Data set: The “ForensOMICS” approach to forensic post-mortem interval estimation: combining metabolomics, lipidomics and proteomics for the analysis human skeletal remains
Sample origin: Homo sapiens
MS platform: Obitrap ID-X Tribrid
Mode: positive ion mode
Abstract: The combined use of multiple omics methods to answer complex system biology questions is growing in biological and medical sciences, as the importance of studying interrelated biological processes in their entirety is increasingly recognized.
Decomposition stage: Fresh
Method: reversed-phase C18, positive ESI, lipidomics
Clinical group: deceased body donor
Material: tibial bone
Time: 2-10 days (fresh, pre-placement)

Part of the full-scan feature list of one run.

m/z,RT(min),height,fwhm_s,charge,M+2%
675.5182,6.19,5.4e5,18,-,-
794.6150,6.24,8.7e5,11,-,-
700.5586,6.24,7.8e5,17,-,-
952.3025,6.24,6.5e5,6,-,-
672.5271,6.24,5.7e5,15,-,-
798.6455,6.25,2.4e6,8,1,16
814.5776,6.25,2.3e6,11,-,-
772.6165,6.25,2.3e6,5,-,-
852.6917,6.25,2.3e6,4,1,-
756.5361,6.25,2.2e6,4,-,-
628.5519,6.25,2.2e6,8,1,-
964.7145,6.25,2.1e6,4,-,-
848.6619,6.25,2.0e6,6,1,-
949.7235,6.25,2.0e6,4,1,35
1008.7413,6.25,2.0e6,4,-,-
704.5799,6.25,2.0e6,3,-,-
978.7609,6.25,1.9e6,4,-,-
1169.8550,6.25,1.9e6,5,1,-
607.4306,6.25,1.9e6,12,-,-
1052.7679,6.25,1.8e6,4,1,-
905.6973,6.25,1.8e6,5,1,-
902.1284,6.25,1.7e6,4,2,-
681.5871,6.25,1.7e6,6,-,-
644.4957,6.25,1.7e6,6,1,-
843.5843,6.25,1.6e6,5,2,-
670.5630,6.25,1.6e6,9,1,-
788.6111,6.25,1.6e6,4,-,-
876.6625,6.25,1.6e6,6,1,-
790.5894,6.25,1.5e6,11,1,-
1184.8470,6.25,1.5e6,2,1,-
990.7969,6.25,1.5e6,3,1,-
1097.7979,6.25,1.5e6,2,-,-
808.6665,6.25,1.4e6,10,1,-
780.6356,6.25,1.3e6,9,1,-
966.7942,6.25,1.3e6,2,-,-
817.6459,6.25,1.3e6,2,1,-
698.5943,6.25,1.2e6,6,1,-
549.0632,6.25,1.2e6,13,-,-
887.6110,6.25,1.2e6,5,2,-
946.1546,6.25,1.2e6,3,-,-
827.5989,6.25,1.2e6,4,-,-
866.0994,6.25,1.2e6,14,-,-
908.7186,6.25,1.1e6,3,-,-
804.6071,6.25,1.1e6,3,-,-
932.7200,6.25,1.1e6,2,-,-
633.5074,6.25,1.1e6,9,-,-
952.7440,6.25,1.1e6,11,-,-
744.5850,6.25,1.0e6,5,-,-
994.7540,6.25,1.0e6,11,1,-
981.7805,6.25,9.8e5,3,-,-
594.9480,6.25,9.6e5,3,-,-
836.6614,6.25,9.5e5,11,-,-
803.6011,6.25,9.2e5,5,-,-
627.1038,6.25,8.7e5,4,3,-
976.7462,6.25,8.7e5,6,1,-
954.7591,6.25,8.6e5,14,-,-
968.7337,6.25,8.3e5,3,-,-
753.4728,6.25,8.2e5,17,-,-
761.5500,6.25,8.2e5,5,-,-
910.7335,6.25,8.1e5,3,-,-
1004.7772,6.25,8.0e5,6,-,-
519.7130,6.25,8.0e5,3,-,-
665.7981,6.25,8.0e5,5,-,-
820.6307,6.25,7.8e5,12,1,-
1006.7908,6.25,7.7e5,5,1,-
572.9346,6.25,7.7e5,2,-,-
801.5852,6.25,7.7e5,8,1,-
967.6661,6.25,7.6e5,3,-,-
666.4687,6.25,7.6e5,6,-,-
785.6334,6.25,7.5e5,4,-,-
942.7104,6.25,7.4e5,2,-,-
795.6184,6.25,7.3e5,4,-,-
760.5794,6.25,7.0e5,4,-,-
703.5398,6.25,7.0e5,7,-,-
983.7170,6.25,7.0e5,3,-,-
672.4913,6.25,6.7e5,4,-,-
552.3532,6.25,6.5e5,40,3,-
680.4763,6.25,6.5e5,12,-,-
859.1046,6.25,6.5e5,5,-,-
981.6998,6.25,6.4e5,11,-,-
829.6157,6.25,6.4e5,9,-,-
716.5535,6.25,6.4e5,11,-,-
557.4458,6.25,6.4e5,5,-,-
909.6249,6.25,6.3e5,29,-,-
364.3434,6.25,6.3e5,12,-,-
957.7005,6.25,6.3e5,10,-,-
685.5670,6.25,6.0e5,3,-,-
478.9766,6.25,6.0e5,3,-,-
891.7109,6.25,5.9e5,3,-,-
783.5697,6.25,5.8e5,6,-,-
708.5129,6.25,5.8e5,6,-,-
823.0757,6.25,5.8e5,6,-,-
865.6957,6.25,5.7e5,10,-,-
656.4555,6.25,5.5e5,3,-,-
863.6796,6.25,5.4e5,10,-,-
771.6165,6.25,5.3e5,6,-,-
585.4443,6.25,5.3e5,7,-,-
510.4376,6.27,7.3e5,8,-,-
717.5234,6.27,6.5e5,14,-,-
537.6779,6.28,6.8e5,16,-,-
575.5045,6.29,1.4e6,7,1,-
744.2622,6.29,8.6e5,6,1,44
447.3847,6.32,2.0e6,6,1,-
784.6296,6.32,7.2e5,11,-,-
1081.8022,6.33,2.4e6,5,1,-
626.5366,6.33,2.3e6,9,1,-
746.5640,6.33,2.3e6,12,1,-
1037.7758,6.33,2.2e6,5,1,-
1096.7936,6.33,2.1e6,5,-,-
993.7492,6.33,2.1e6,6,-,-
619.5305,6.33,1.9e6,6,1,-
631.4918,6.33,1.9e6,7,1,-
936.7498,6.33,1.9e6,11,-,-
901.6262,6.33,1.8e6,4,-,-
1184.8464,6.33,1.7e6,10,-,-
832.6363,6.33,1.7e6,6,1,-
1140.8203,6.33,1.7e6,7,1,-
920.6888,6.33,1.7e6,4,1,-
923.6392,6.33,1.4e6,5,2,-
578.4145,6.33,1.4e6,5,-,-
812.6609,6.33,1.4e6,6,1,-
1009.7444,6.33,1.3e6,5,-,-
806.6514,6.33,1.3e6,6,1,-
865.5976,6.33,1.2e6,3,1,-
684.5639,6.33,1.2e6,19,-,-
773.6198,6.33,1.2e6,3,-,-
607.7649,6.33,1.1e6,10,-,-
864.6920,6.33,1.1e6,3,-,-
814.6402,6.33,1.1e6,7,1,-
834.6828,6.33,1.1e6,4,1,-
598.0869,6.33,9.5e5,5,-,-
776.5746,6.33,9.0e5,10,-,-
834.6150,6.33,9.0e5,9,-,-
945.6524,6.33,8.8e5,4,1,-
942.7103,6.33,8.6e5,5,-,-
988.7809,6.33,8.3e5,9,1,-
890.7078,6.33,8.3e5,8,-,-
782.6146,6.33,7.6e5,6,-,-
591.4995,6.33,7.3e5,6,1,-
798.0003,6.33,7.3e5,4,-,-
785.5914,6.33,7.3e5,6,1,-
469.3942,6.33,6.9e5,12,-,-
569.0701,6.33,6.9e5,14,-,-
878.6388,6.33,6.9e5,7,-,-
643.9086,6.33,6.8e5,4,-,-
867.7096,6.33,6.6e5,3,-,-
656.5325,6.33,6.6e5,11,-,-
961.7516,6.33,6.2e5,3,-,-
689.5245,6.33,6.1e5,5,-,-
967.6661,6.33,6.0e5,21,-,-
842.6705,6.33,6.0e5,6,-,-
578.7486,6.33,5.8e5,3,-,-
778.6209,6.33,5.7e5,29,-,-
583.7457,6.33,5.7e5,14,-,-
837.6641,6.33,5.6e5,11,-,-
888.6134,6.33,5.6e5,3,-,-
931.6354,6.33,5.6e5,3,-,-
1008.8067,6.33,5.5e5,8,-,-
612.5055,6.33,5.4e5,18,-,-
909.7224,6.33,5.3e5,14,-,-
965.7843,6.34,1.3e6,4,-,-
838.6759,6.34,1.2e6,7,1,-
979.7639,6.34,8.7e5,7,-,-
893.7269,6.34,6.0e5,28,-,-
879.6131,6.35,2.4e6,10,2,-
483.3778,6.35,1.9e6,13,1,-
778.5486,6.35,1.8e6,5,-,-
636.4474,6.35,1.1e6,4,-,-
452.3962,6.35,1.0e6,10,-,-
822.5742,6.35,9.7e5,4,-,-
837.0918,6.35,9.2e5,5,-,-
651.7918,6.35,8.8e5,4,-,-
466.4117,6.35,8.2e5,5,-,-
651.1229,6.35,8.0e5,10,-,-
673.4966,6.35,7.5e5,7,-,-
866.7066,6.35,6.3e5,6,-,-
881.1177,6.35,6.2e5,10,-,-
523.3368,6.35,5.9e5,4,-,-
581.7041,6.35,5.8e5,4,3,-
514.3918,6.35,5.7e5,7,-,-
786.6434,6.35,5.5e5,10,-,-
761.5499,6.35,5.5e5,9,-,-
539.3852,6.36,1.2e6,10,-,-
810.6458,6.36,1.2e6,7,1,-
713.0106,6.36,8.7e5,5,-,-
609.5098,6.36,7.8e5,9,-,-
797.4996,6.36,5.7e5,16,-,-
601.5202,6.37,1.5e6,8,1,-
612.7620,6.37,8.2e5,3,-,-
680.8076,6.37,7.3e5,11,-,-
862.6259,6.38,1.5e6,6,1,30
371.2663,6.41,6.5e5,7,-,-
1077.3426,6.41,6.1e5,4,2,-
708.8970,6.41,6.0e5,5,-,-
698.3152,6.41,5.8e5,5,-,-
793.5460,6.42,1.3e6,8,1,-
840.6561,6.43,1.0e6,12,1,-
617.5151,6.44,5.7e5,17,-,-
1076.8421,6.44,5.6e5,4,1,-
721.5874,6.45,6.8e5,6,1,-
